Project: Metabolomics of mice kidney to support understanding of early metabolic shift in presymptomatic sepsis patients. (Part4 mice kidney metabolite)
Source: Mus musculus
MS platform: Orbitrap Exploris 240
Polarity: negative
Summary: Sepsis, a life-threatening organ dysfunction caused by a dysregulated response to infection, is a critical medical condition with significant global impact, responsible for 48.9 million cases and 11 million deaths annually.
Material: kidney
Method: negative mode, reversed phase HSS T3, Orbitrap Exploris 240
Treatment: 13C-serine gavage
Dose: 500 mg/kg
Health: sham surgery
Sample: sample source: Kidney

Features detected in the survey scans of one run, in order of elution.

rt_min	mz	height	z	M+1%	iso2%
4.20	937.388	4.4e4	1	37	-
4.21	273.015	1.3e5	-	-	-
4.21	475.095	9.5e4	-	-	-
4.21	219.081	9.2e4	-	-	-
4.21	377.089	8.7e4	1	20	-
4.21	403.087	7.0e4	-	-	-
4.21	464.063	6.2e4	-	-	-
4.21	317.998	5.5e4	-	-	-
4.21	419.082	4.9e4	-	-	-
4.22	254.952	1.3e5	-	-	-
4.22	136.910	1.3e5	-	-	-
4.22	126.881	1.3e5	-	-	-
4.22	299.007	7.0e4	-	-	-
4.22	307.969	4.2e4	-	-	-
4.23	162.839	2.1e5	-	-	-
4.23	160.842	2.1e5	-	-	-
4.23	170.871	1.1e5	-	-	-
4.23	128.878	1.0e5	-	-	-
4.23	332.969	8.6e4	-	-	-
4.23	164.836	7.9e4	-	-	-
4.23	172.868	7.5e4	-	-	-
4.23	183.848	5.6e4	-	-	-
4.23	235.076	4.9e4	-	-	-
4.23	185.845	4.4e4	-	-	-
4.23	193.877	4.1e4	-	-	-
4.25	205.840	1.6e5	-	-	-
4.25	207.837	1.5e5	-	-	-
4.25	163.847	6.1e4	-	-	-
4.25	161.850	5.0e4	-	-	-
4.25	219.863	4.9e4	-	-	-
4.26	352.013	4.5e4	-	-	-
4.27	303.913	9.2e4	-	-	-
4.27	360.062	7.9e4	-	-	-
4.27	365.043	7.8e4	1	27	-
4.27	248.904	7.2e4	-	-	-
4.27	380.886	6.3e4	1	19	-
4.27	275.919	5.3e4	-	-	-
4.27	341.984	4.8e4	-	-	-
4.27	362.042	4.4e4	-	-	-
4.28	234.956	3.2e5	-	-	-
4.28	279.954	2.6e5	1	11	-
4.28	274.973	2.1e5	-	-	-
4.28	239.903	1.6e5	-	-	-
4.28	130.051	1.4e5	-	-	-
4.28	136.028	1.3e5	-	-	-
4.28	325.959	1.1e5	-	-	-
4.28	264.945	8.7e4	-	-	-
4.28	516.925	8.6e4	1	25	33
4.28	470.919	7.0e4	-	-	-
4.28	315.930	6.6e4	-	-	-
4.28	269.925	6.3e4	-	-	-
4.28	275.959	6.0e4	-	-	-
4.28	92.025	5.9e4	-	-	-
4.28	242.964	5.6e4	-	-	-
4.28	236.956	5.6e4	-	-	-
4.28	88.040	5.5e4	-	-	-
4.28	263.959	5.3e4	-	-	-
4.28	190.966	5.2e4	-	-	-
4.28	305.901	4.5e4	-	-	-
4.28	397.889	4.2e4	-	-	-
4.29	73.029	2.3e5	-	-	-
4.29	302.942	6.4e4	-	-	-
4.29	224.927	5.0e4	-	-	-
4.30	286.188	1.4e5	-	-	-
4.30	232.988	7.7e4	-	-	-
4.30	173.093	5.7e4	-	-	-
4.30	204.993	4.0e4	-	-	-
4.31	251.913	3.0e5	-	-	-
4.31	261.942	2.8e5	1	7	-
4.31	253.910	9.2e4	-	-	-
4.31	206.915	6.8e4	-	-	-
4.31	216.944	6.1e4	-	-	-
4.31	99.009	5.2e4	-	-	-
4.32	243.881	2.3e5	-	-	-
4.32	234.927	6.0e4	-	-	-
4.32	279.858	6.0e4	-	-	-
4.32	277.861	4.7e4	-	-	-
4.32	175.025	4.3e4	-	-	-
4.35	238.875	9.0e4	-	-	-
4.35	195.811	5.8e4	-	-	-
4.35	265.851	5.0e4	-	-	-
4.35	189.858	4.1e4	-	-	-
4.36	207.837	3.1e5	-	-	-
4.36	205.840	3.0e5	-	-	-
4.36	197.902	2.4e5	-	-	-
4.36	219.845	1.9e5	-	-	-
4.36	229.874	1.9e5	-	-	-
4.36	221.842	1.3e5	-	-	-
4.36	163.847	1.3e5	-	-	-
4.36	155.874	1.2e5	-	-	-
4.36	161.850	1.1e5	-	-	-
4.36	209.834	1.0e5	-	-	-
4.36	219.863	1.0e5	-	-	-
4.36	223.902	8.7e4	-	-	-
4.36	129.867	8.6e4	-	-	-
4.36	187.874	7.5e4	-	-	-
4.36	257.819	7.5e4	-	-	-
4.36	293.885	7.4e4	-	-	-
4.36	255.822	7.3e4	-	-	-
4.36	153.913	6.6e4	-	-	-
4.36	231.871	6.4e4	-	-	-
4.36	183.848	6.1e4	-	-	-
4.36	148.879	5.6e4	-	-	-
4.36	123.878	5.4e4	-	-	-
4.36	265.890	5.3e4	-	-	-
4.36	213.873	5.3e4	-	-	-
4.36	189.871	5.2e4	-	-	-
4.36	352.101	5.0e4	-	-	-
4.36	283.856	4.9e4	-	-	-
4.36	211.918	4.9e4	-	-	-
4.36	252.916	4.8e4	-	-	-
4.36	228.846	4.8e4	-	-	-
4.36	253.965	4.0e4	-	-	-
4.37	395.241	9.5e4	-	-	-
4.37	199.899	7.6e4	-	-	-
4.37	197.808	6.9e4	-	-	-
4.38	137.036	2.3e5	-	-	-
4.38	302.951	4.0e4	-	-	-
4.40	244.130	8.3e4	-	-	-
4.40	362.042	4.9e4	-	-	-
4.40	341.984	4.8e4	-	-	-
4.40	315.204	4.6e4	-	-	-
4.40	352.013	4.3e4	-	-	-
4.41	325.997	2.8e5	1	14	13
4.41	483.928	2.3e5	1	26	-
4.41	506.063	2.2e5	-	-	-
4.41	460.057	2.1e5	-	-	-
4.41	461.065	2.0e5	-	-	-
4.41	232.931	1.3e5	-	-	-
4.41	305.939	1.2e5	-	-	-
4.41	188.941	1.1e5	1	19	-
4.41	315.968	1.1e5	-	-	-
4.41	343.995	1.0e5	1	15	-
4.41	367.000	8.9e4	-	-	-
4.41	187.109	8.1e4	-	-	-
4.41	307.936	7.6e4	-	-	-
4.41	191.020	7.2e4	-	-	-
4.41	299.919	7.1e4	-	-	-
4.41	229.937	7.0e4	-	-	-
4.41	280.999	6.6e4	-	-	-
4.41	334.005	6.5e4	-	-	-
4.41	175.942	6.4e4	-	-	-
4.41	157.931	5.7e4	-	-	-
4.41	301.104	5.6e4	-	-	-
4.41	185.947	5.6e4	-	-	-
4.41	396.919	4.4e4	-	-	-
4.41	248.054	4.1e4	-	-	-
4.42	116.929	1.9e5	-	-	-
4.42	370.994	1.0e5	-	-	-
4.42	314.960	8.5e4	-	-	-
4.42	437.922	7.0e4	-	-	-
4.42	425.922	5.9e4	-	-	-
4.42	360.966	5.9e4	-	-	-
4.42	143.952	5.0e4	-	-	-
4.43	286.188	2.9e5	-	-	-
4.43	336.168	2.3e5	-	-	-
4.43	350.937	6.0e4	-	-	-
4.44	205.065	1.0e5	-	-	-
4.45	136.910	1.6e5	-	-	-
4.45	164.836	1.1e5	-	-	-
4.45	157.872	1.1e5	-	-	-
4.45	172.868	1.0e5	-	-	-
4.45	231.099	6.5e4	-	-	-
4.45	213.088	4.1e4	-	-	-
4.47	170.871	1.6e5	-	-	-
4.47	180.900	1.6e5	-	-	-
4.47	126.881	1.5e5	-	-	-
4.47	267.146	1.4e5	-	-	-
4.47	219.081	1.1e5	-	-	-
4.47	316.036	5.4e4	-	-	-
4.47	306.008	5.0e4	-	-	-
4.47	173.093	4.0e4	-	-	-
4.48	155.874	2.0e5	-	-	-
4.48	308.162	1.1e5	-	-	-
4.48	136.863	8.7e4	-	-	-
4.48	326.830	7.0e4	-	-	-
4.48	248.887	6.1e4	-	-	-
4.48	338.858	6.1e4	-	-	-
4.48	182.897	6.0e4	-	-	-
4.48	138.907	4.9e4	-	-	-
4.48	197.890	4.7e4	-	-	-
4.49	205.840	3.1e5	-	-	-
4.49	207.837	3.0e5	-	-	-
4.49	161.850	1.3e5	-	-	-
4.49	209.834	9.9e4	-	-	-
4.49	170.833	6.7e4	-	-	-
4.49	199.805	4.4e4	-	-	-
4.49	91.912	4.0e4	-	-	-
4.50	302.136	1.0e5	-	-	-
4.50	197.808	1.0e5	-	-	-
4.50	185.963	8.4e4	-	-	-
4.50	195.811	7.8e4	-	-	-
4.50	168.836	5.1e4	-	-	-
4.51	132.868	3.1e5	-	-	-
4.51	134.865	2.4e5	-	-	-
4.51	193.944	1.5e5	-	-	-
4.51	219.009	1.2e5	-	-	-
4.51	250.911	1.2e5	-	-	-
4.51	203.973	1.1e5	-	-	-
4.51	231.899	9.2e4	-	-	-
4.51	305.921	9.1e4	-	-	-
4.51	192.936	7.8e4	-	-	-
4.51	260.940	7.6e4	-	-	-
4.51	287.916	5.9e4	-	-	-
4.51	225.909	5.7e4	-	-	-
4.51	315.950	5.7e4	-	-	-
4.51	195.941	4.5e4	-	-	-
4.51	254.924	4.2e4	-	-	-
4.52	128.878	1.1e5	-	-	-
4.52	187.861	9.1e4	-	-	-
4.52	238.858	7.1e4	-	-	-
4.52	189.858	6.9e4	-	-	-
4.52	193.877	5.7e4	-	-	-
4.52	240.855	5.4e4	-	-	-
4.52	153.900	4.7e4	-	-	-
4.54	468.015	7.0e4	-	-	-
4.54	469.023	7.0e4	-	-	-
4.55	429.247	5.0e4	-	-	-
4.56	296.956	2.9e5	1	8	13
4.56	313.959	2.7e5	-	-	-
4.56	108.020	1.9e5	-	-	-
4.56	402.984	1.8e5	-	-	-
4.56	286.928	1.1e5	-	-	-
4.56	303.930	1.1e5	-	-	-
4.56	152.023	1.0e5	-	-	-
4.56	276.899	9.7e4	-	-	-
4.56	341.954	8.6e4	-	-	-
4.56	250.951	8.1e4	-	-	-
4.56	278.896	7.2e4	-	-	-
4.56	337.960	7.2e4	-	-	-
4.56	279.954	6.9e4	-	-	-
4.56	396.881	5.9e4	-	-	-
4.56	318.938	5.6e4	-	-	-
4.56	150.018	5.4e4	-	-	-
4.56	364.981	5.2e4	-	-	-
4.56	293.901	4.9e4	-	-	-
4.56	305.928	4.1e4	-	-	-
4.56	295.949	4.0e4	-	-	-
4.58	258.146	2.7e5	-	-	-
4.58	248.925	1.6e5	-	-	-
4.58	250.922	1.1e5	-	-	-
4.59	356.000	8.7e4	-	-	-
4.59	357.997	6.8e4	-	-	-
4.59	366.029	6.3e4	-	-	-
4.59	187.109	4.1e4	-	-	-
4.61	369.924	2.6e5	-	-	-
4.61	306.058	1.9e5	-	-	-
4.61	379.953	1.6e5	-	-	-
4.61	289.068	1.2e5	-	-	-
4.61	359.109	8.7e4	-	-	-
4.61	281.036	8.5e4	-	-	-
4.61	376.057	5.1e4	-	-	-
4.61	359.031	5.0e4	-	-	-
4.62	115.040	3.0e5	1	5	-
4.62	305.968	9.6e4	-	-	-
4.62	295.939	9.4e4	-	-	-
4.62	240.913	4.7e4	-	-	-
4.62	250.942	4.7e4	-	-	-
4.62	287.907	4.4e4	-	-	-
4.62	260.970	4.2e4	-	-	-
4.63	219.081	2.6e5	-	-	-
4.63	285.910	8.4e4	-	-	-
4.65	345.039	5.6e4	-	-	-
4.65	276.102	4.2e4	-	-	-
4.66	336.168	3.3e5	1	17	-
4.66	286.888	9.9e4	-	-	-
4.66	288.885	7.5e4	-	-	-
4.66	250.911	7.3e4	-	-	-
4.66	260.940	5.0e4	-	-	-
4.66	296.917	4.9e4	-	-	-
4.69	652.343	2.3e5	-	-	-
4.69	159.030	7.3e4	-	-	-
4.69	349.958	5.6e4	-	-	-
4.69	339.929	5.3e4	-	-	-
4.69	284.903	4.1e4	-	-	-
4.71	227.905	1.4e5	-	-	-
4.71	237.934	1.3e5	-	-	-
4.71	247.962	9.5e4	-	-	-
4.71	229.902	8.1e4	-	-	-
4.71	239.931	4.4e4	-	-	-
4.72	155.874	3.0e5	-	-	-
4.72	257.914	8.3e4	-	-	-
4.72	210.950	5.2e4	-	-	-
4.72	185.884	4.3e4	-	-	-
4.73	170.871	2.4e5	-	-	-
4.73	157.872	1.9e5	-	-	-
4.73	172.868	1.7e5	-	-	-
4.73	161.046	1.6e5	-	-	-
4.73	256.955	1.2e5	-	-	-
4.73	182.897	7.8e4	-	-	-
4.73	249.934	5.9e4	-	-	-
4.73	159.869	5.4e4	-	-	-
4.73	201.088	5.2e4	-	-	-
4.73	344.866	4.9e4	-	-	-
4.73	259.963	4.4e4	-	-	-
4.73	213.124	4.2e4	-	-	-
4.75	292.167	2.5e5	1	15	-
4.75	356.000	1.4e5	-	-	-
4.75	366.029	1.2e5	-	-	-
4.75	238.858	1.1e5	-	-	-
4.75	189.858	1.0e5	-	-	-
4.75	376.057	9.4e4	-	-	-
4.75	187.109	8.9e4	-	-	-
4.75	357.997	8.7e4	-	-	-
4.75	331.060	4.1e4	-	-	-
4.76	134.865	2.9e5	-	-	-
4.76	180.900	2.3e5	-	-	-
4.76	128.878	1.7e5	-	-	-
4.76	326.830	1.4e5	-	-	-
4.76	248.887	8.9e4	-	-	-
4.76	193.877	7.8e4	-	-	-
4.76	240.855	7.5e4	-	-	-
4.76	149.887	6.7e4	-	-	-
4.76	316.801	4.0e4	-	-	-
4.78	229.874	2.6e5	-	-	-
4.78	136.863	1.2e5	-	-	-
4.78	134.988	8.7e4	-	-	-
4.80	219.845	2.6e5	-	-	-
4.80	221.842	1.8e5	-	-	-
4.80	257.819	1.1e5	-	-	-
4.80	255.822	1.0e5	-	-	-
4.80	337.044	7.6e4	-	-	-
4.80	265.851	6.6e4	-	-	-
4.80	301.131	6.3e4	1	35	-
4.80	274.141	5.5e4	-	-	-
4.80	230.843	4.9e4	-	-	-
4.80	453.786	4.8e4	-	-	-
4.80	231.099	4.4e4	-	-	-
4.82	163.847	1.9e5	-	-	-
4.82	286.188	1.4e5	-	-	-
4.82	246.965	4.0e4	-	-	-
4.83	161.850	2.0e5	-	-	-
4.83	209.834	1.6e5	-	-	-
4.83	123.902	1.3e5	-	-	-
4.83	195.811	9.9e4	-	-	-
4.83	199.805	7.0e4	-	-	-
4.83	265.890	6.5e4	-	-	-
4.83	240.872	5.2e4	-	-	-
4.83	141.913	4.2e4	-	-	-
4.85	386.204	4.2e4	-	-	-
4.86	197.808	1.3e5	-	-	-
4.86	228.846	8.2e4	-	-	-
4.86	119.908	5.4e4	-	-	-
4.87	189.870	7.7e4	-	-	-
4.87	277.086	5.4e4	-	-	-
4.87	279.905	4.2e4	-	-	-
4.88	219.863	1.4e5	-	-	-
4.88	199.899	9.9e4	-	-	-
4.88	293.885	9.5e4	-	-	-
4.88	304.151	8.3e4	-	-	-
4.88	145.051	7.7e4	-	-	-
4.88	271.913	7.5e4	-	-	-
4.88	252.916	6.8e4	-	-	-
4.88	201.889	6.8e4	-	-	-
4.89	279.944	1.1e5	-	-	-
4.89	269.915	1.0e5	-	-	-
4.89	289.973	8.1e4	-	-	-
4.89	328.828	4.5e4	-	-	-
4.89	281.941	4.3e4	-	-	-
4.90	433.188	2.2e5	-	-	-
4.90	303.913	8.0e4	-	-	-
4.90	349.118	6.5e4	-	-	-
4.92	162.042	6.7e4	-	-	-
4.93	361.961	1.6e5	-	-	-
4.93	351.932	1.4e5	-	-	-
4.93	371.990	1.2e5	-	-	-
4.93	353.929	8.1e4	-	-	-
4.93	119.036	8.0e4	-	-	-
4.94	231.871	9.7e4	-	-	-
4.94	148.879	9.7e4	-	-	-
4.95	197.902	2.7e5	-	-	-
4.95	211.918	2.0e5	-	-	-
4.95	307.856	1.3e5	-	-	-
4.95	167.928	1.0e5	-	-	-
4.95	511.793	1.0e5	1	33	-
4.95	248.904	8.9e4	-	-	-
4.95	465.787	8.3e4	1	34	-
4.95	133.907	8.2e4	-	-	-
4.95	283.856	7.4e4	-	-	-
4.95	494.790	7.4e4	1	24	60
4.95	123.878	7.0e4	-	-	-
4.95	656.715	6.5e4	1	27	-
4.95	165.844	6.0e4	-	-	-
4.95	242.888	5.6e4	-	-	-
4.95	275.918	5.4e4	-	-	-
4.95	122.894	4.6e4	-	-	-
4.96	100.934	2.4e5	-	-	-
4.96	238.875	1.3e5	-	-	-
4.96	187.873	1.2e5	-	-	-
4.96	129.867	1.2e5	-	-	-
4.96	144.923	8.8e4	-	-	-
4.96	91.912	6.8e4	-	-	-
4.96	213.915	6.1e4	-	-	-
4.96	352.853	5.9e4	-	-	-
4.96	143.884	5.3e4	-	-	-
4.96	285.853	4.8e4	-	-	-
4.96	158.908	4.3e4	-	-	-
4.96	157.899	4.3e4	-	-	-
4.96	224.895	4.2e4	-	-	-
4.98	223.902	9.0e4	-	-	-
